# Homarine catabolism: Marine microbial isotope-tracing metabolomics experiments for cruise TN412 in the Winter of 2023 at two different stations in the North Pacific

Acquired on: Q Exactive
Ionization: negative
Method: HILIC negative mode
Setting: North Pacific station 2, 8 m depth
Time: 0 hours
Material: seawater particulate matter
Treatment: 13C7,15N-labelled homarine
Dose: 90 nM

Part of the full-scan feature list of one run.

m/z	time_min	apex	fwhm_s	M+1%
139.050	16.23	1.9e5	22	-
140.046	16.23	1.8e5	17	-
114.019	16.23	1.8e5	36	-
98.035	16.23	1.8e5	22	-
214.081	16.23	1.6e5	25	-
137.046	16.23	1.4e5	17	-
142.040	16.23	1.3e5	19	-
162.078	16.23	9.8e4	43	-
172.051	16.23	9.4e4	10	-
61.027	16.23	9.0e4	36	-
147.056	16.23	8.6e4	22	-
96.019	16.23	7.8e4	18	-
71.013	16.23	7.3e4	39	-
168.041	16.23	6.9e4	23	-
115.050	16.23	6.4e4	43	-
153.066	16.23	6.1e4	31	-
223.074	16.23	5.4e4	27	-
181.073	16.23	5.0e4	10	-
170.072	16.23	4.5e4	8	-
244.084	16.23	4.2e4	10	-
80.024	16.23	3.9e4	10	-
160.892	16.23	3.9e4	6	-
149.046	16.25	3.5e5	22	-
99.019	16.25	3.0e5	18	-
89.013	16.25	2.8e5	50	-
133.040	16.25	2.7e5	46	-
187.062	16.25	2.5e5	50	-
113.035	16.25	2.0e5	21	-
216.089	16.25	2.0e5	18	-
178.062	16.25	1.2e5	33	-
135.019	16.25	8.6e4	16	-
122.071	16.25	7.9e4	15	-
234.872	16.25	7.6e4	9	-
219.088	16.25	6.7e4	30	-
224.094	16.25	6.6e4	22	-
218.105	16.25	6.2e4	50	-
101.035	16.25	5.9e4	106	-
148.112	16.25	5.7e4	9	-
234.099	16.25	5.1e4	17	-
252.100	16.25	3.9e4	10	-
138.066	16.26	3.3e5	22	-
116.024	16.26	3.3e5	50	-
189.078	16.26	3.1e5	36	-
160.051	16.26	2.8e5	35	-
146.035	16.26	2.4e5	50	-
152.046	16.26	2.3e5	22	-
202.073	16.26	2.3e5	41	-
135.055	16.26	2.1e5	22	-
161.083	16.26	1.7e5	15	-
183.067	16.26	1.5e5	16	-
135.067	16.26	1.4e5	17	-
179.057	16.26	1.2e5	15	-
191.093	16.26	1.2e5	30	-
169.051	16.26	1.1e5	16	-
155.035	16.26	1.1e5	14	-
176.082	16.26	9.2e4	18	-
199.073	16.26	8.2e4	21	-
121.059	16.26	8.0e4	21	-
123.030	16.26	7.8e4	34	-
241.084	16.26	7.7e4	49	-
112.051	16.26	7.5e4	42	-
232.084	16.26	7.3e4	52	-
239.105	16.26	7.1e4	25	-
255.100	16.26	6.8e4	38	-
190.062	16.26	6.3e4	20	-
253.084	16.26	6.1e4	15	-
164.057	16.26	5.4e4	15	-
128.034	16.26	4.3e4	20	-
141.020	16.26	4.3e4	20	-
152.082	16.26	4.2e4	20	-
172.062	16.28	2.7e5	18	-
198.078	16.28	2.2e5	43	-
160.062	16.28	1.7e5	15	-
158.046	16.28	1.4e5	31	-
95.060	16.28	1.0e5	40	-
97.003	16.28	9.4e4	24	-
93.045	16.28	8.4e4	27	-
188.094	16.28	8.3e4	42	-
226.073	16.28	8.1e4	13	-
237.871	16.28	7.0e4	16	-
125.071	16.28	5.6e4	61	-
122.054	16.28	5.4e4	42	-
187.081	16.28	5.3e4	7	-
188.057	16.29	1.4e5	21	-
240.871	16.29	1.2e5	12	-
228.089	16.29	1.2e5	52	-
176.046	16.29	8.8e4	42	-
182.047	16.29	7.3e4	29	-
203.057	16.29	7.1e4	12	-
197.083	16.29	5.5e4	15	-
166.054	16.31	1.6e5	210	-
158.035	16.31	1.0e5	19	-
119.048	16.31	6.9e4	42	-
238.870	16.31	6.1e4	16	-
242.873	16.31	6.0e4	6	-
94.913	16.31	5.3e4	11	-
212.017	16.31	4.6e4	36	-
157.011	16.32	5.9e4	18	-
155.045	16.32	4.7e4	15	-
124.039	16.34	4.5e4	22	-
109.051	16.36	4.8e4	7	-
184.007	16.37	6.9e4	81	-
214.081	16.39	1.3e5	12	-
89.023	16.39	5.5e4	49	-
187.098	16.39	4.0e4	13	-
151.050	16.40	1.4e5	5	-
121.029	16.40	1.1e5	6	-
118.004	16.40	8.1e4	27	-
109.003	16.40	7.4e4	40	-
141.030	16.40	6.9e4	14	-
96.044	16.40	6.9e4	62	-
85.003	16.40	6.4e4	51	-
176.065	16.40	5.3e4	39	-
174.974	16.40	4.6e4	13	-
214.933	16.40	4.1e4	8	-
185.083	16.42	1.4e5	31	-
129.091	16.42	1.0e5	133	-
178.073	16.42	5.7e4	39	-
188.082	16.42	3.9e4	9	-
132.983	16.45	3.4e5	21	-
163.070	16.47	4.3e4	8	-
111.055	16.48	3.7e5	14	-
127.050	16.48	1.4e5	10	-
117.020	16.48	1.3e5	13	-
100.003	16.48	8.4e4	41	-
211.073	16.48	8.4e4	20	-
180.077	16.48	8.0e4	10	-
162.030	16.48	6.6e4	16	-
141.066	16.48	6.1e4	52	-
194.930	16.48	6.0e4	26	-
156.040	16.48	5.9e4	8	-
110.037	16.48	5.6e4	19	-
215.094	16.48	5.6e4	10	-
186.042	16.48	4.7e4	15	-
80.024	16.48	4.4e4	10	-
244.084	16.48	4.4e4	9	-
96.027	16.48	4.1e4	8	-
107.060	16.48	3.9e4	6	-
211.912	16.48	3.8e4	6	-
61.017	16.50	1.9e5	8	-
214.080	16.50	1.8e5	20	-
226.073	16.50	4.5e4	11	-
153.030	16.50	4.3e4	23	-
246.100	16.50	4.2e4	9	-
63.999	16.51	7.2e4	28	-
186.067	16.51	4.6e4	10	-
98.966	16.53	5.1e4	18	-
66.017	16.53	4.3e4	12	-
87.008	16.56	8.2e4	22	-
170.047	16.56	6.5e4	11	-
61.036	16.58	6.4e4	40	-
219.088	16.58	5.6e4	6	-
94.913	16.61	1.0e5	6	-
151.070	16.69	4.3e4	11	-
137.071	16.69	4.3e4	7	-
155.045	16.69	4.2e4	17	-
85.003	16.69	4.1e4	12	-
96.019	16.69	3.9e4	22	-
176.057	16.72	5.7e4	7	-
229.084	16.72	4.4e4	11	-
61.017	16.74	1.9e5	7	-
117.019	16.74	8.4e4	9	-
190.061	16.74	5.1e4	5	-
123.030	16.74	4.2e4	7	-
126.019	16.74	3.9e4	10	-
73.016	16.78	2.5e5	7	-
76.003	16.78	2.3e5	6	-
94.037	16.78	4.2e4	10	-
94.913	16.80	2.4e5	4	-
96.911	16.80	2.2e5	7	-
80.916	16.80	2.2e5	10	-
210.059	16.80	1.8e5	7	-
78.918	16.80	1.7e5	5	-
109.941	16.80	4.1e4	7	-
142.962	16.81	4.0e4	22	-
214.081	16.83	1.2e5	76	-
121.059	16.84	4.2e4	10	-
133.984	16.86	1.1e5	69	-
82.960	16.86	4.0e4	14	-
116.034	16.88	3.9e4	38	-
111.019	16.89	1.9e5	24	-
125.071	16.89	4.6e4	9	-
199.062	16.89	4.1e4	53	-
215.010	16.91	4.5e4	19	-
137.054	16.94	3.8e4	17	-
96.044	16.94	3.8e4	10	-
246.930	16.96	5.2e4	76	-
99.019	16.97	1.7e5	22	-
119.024	16.97	1.6e5	21	-
202.073	16.97	1.4e5	6	-
210.078	16.97	9.4e4	22	-
117.019	16.97	7.3e4	13	-
172.051	16.97	4.8e4	25	-
243.100	16.97	4.4e4	23	-
128.034	16.97	3.8e4	50	-
61.003	16.99	8.7e4	4	-
97.003	16.99	5.3e4	19	-
69.016	16.99	4.0e4	6	-
78.918	17.02	3.4e5	4	-
109.941	17.02	6.0e4	6	-
